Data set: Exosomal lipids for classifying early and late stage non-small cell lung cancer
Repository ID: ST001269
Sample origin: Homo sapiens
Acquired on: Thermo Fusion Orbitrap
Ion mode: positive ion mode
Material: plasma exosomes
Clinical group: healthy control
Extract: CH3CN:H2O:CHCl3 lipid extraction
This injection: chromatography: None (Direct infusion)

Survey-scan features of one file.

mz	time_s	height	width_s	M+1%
623.453	63	3.1e4	227	-
744.852	74	4.4e4	243	-
833.824	74	2.4e4	32	-
1214.269	80	4.5e4	49	-
771.854	80	3.0e4	65	-
780.553	90	6.0e4	43	-
813.620	90	3.0e4	76	-
359.204	90	2.9e4	86	-
491.374	90	2.7e4	38	-
569.867	90	2.7e4	59	-
772.585	90	2.6e4	43	-
1214.255	90	2.6e4	43	-
461.363	90	2.4e4	49	-
739.835	90	2.3e4	54	-
742.575	90	1.9e4	49	-
876.801	96	8.1e4	65	-
1214.283	96	3.3e4	59	-
568.387	96	3.0e4	97	-
535.873	96	2.9e4	81	-
631.449	96	2.0e4	32	-
1214.299	112	3.1e4	49	-
363.930	123	2.7e4	32	-
610.540	123	2.4e4	32	-
336.927	123	1.9e4	32	-
723.588	128	2.8e4	49	-
512.504	128	2.7e4	38	-
167.070	134	3.6e4	43	-
765.837	139	3.3e4	189	-
186.149	139	2.8e4	92	-
638.378	139	2.7e4	135	-
804.551	139	2.6e4	97	-
796.622	139	2.4e4	156	-
500.379	139	2.4e4	76	-
222.146	139	2.3e4	38	-
555.364	139	2.3e4	59	-
358.308	139	2.2e4	22	-
912.782	139	2.2e4	70	-
316.212	144	3.6e6	129	-
786.601	144	5.8e5	124	-
810.601	144	2.0e5	108	-
503.325	144	1.2e5	108	-
1000.789	144	3.5e4	43	-
525.375	144	3.2e4	162	-
330.300	144	3.1e4	81	-
274.274	144	2.9e4	227	-
513.387	144	2.9e4	156	-
608.366	144	2.9e4	38	-
499.306	144	2.8e4	76	-
272.258	144	2.8e4	81	-
400.379	144	2.8e4	27	-
624.236	144	2.7e4	189	-
332.207	144	2.7e4	54	-
280.162	144	2.7e4	59	-
568.892	144	2.6e4	43	-
322.212	144	2.5e4	167	-
522.294	144	2.5e4	38	-
688.551	144	2.4e4	49	-
524.863	144	2.3e4	54	-
251.185	144	2.2e4	108	-
256.300	144	2.2e4	22	-
505.891	150	3.8e4	135	-
521.343	150	2.8e4	254	-
302.269	150	2.8e4	54	-
705.842	150	2.2e4	173	-
666.835	150	2.1e4	81	-
539.162	150	2.1e4	108	-
762.819	155	3.4e4	259	-
598.848	155	2.6e4	54	-
812.615	161	5.3e4	22	-
586.353	161	3.2e4	113	-
287.222	161	3.0e4	97	-
203.107	161	2.5e4	135	-
605.585	161	2.4e4	103	-
337.308	161	2.0e4	32	-
1213.828	182	3.5e4	38	-
211.169	182	2.4e4	113	-
426.841	188	2.7e4	103	-
561.875	193	3.1e4	54	-
804.845	198	2.9e4	76	-
831.805	198	2.6e4	113	-
905.757	198	2.3e4	43	-
185.117	198	2.1e4	65	-
204.084	204	2.9e4	119	-
810.601	209	1.9e5	76	-
812.615	209	4.3e4	70	60
499.306	209	3.1e4	92	-
1023.773	209	2.9e4	124	-
1000.788	209	2.9e4	32	-
772.585	209	2.7e4	49	-
518.321	209	2.6e4	49	-
546.876	209	2.0e4	43	-
369.199	215	3.8e4	302	-
528.912	215	3.7e4	92	-
356.909	215	3.7e4	103	-
363.930	215	3.1e4	183	-
306.852	215	3.0e4	65	-
234.134	215	2.9e4	38	-
284.910	215	2.5e4	86	-
663.855	225	3.5e4	237	-
500.905	225	2.3e4	97	-
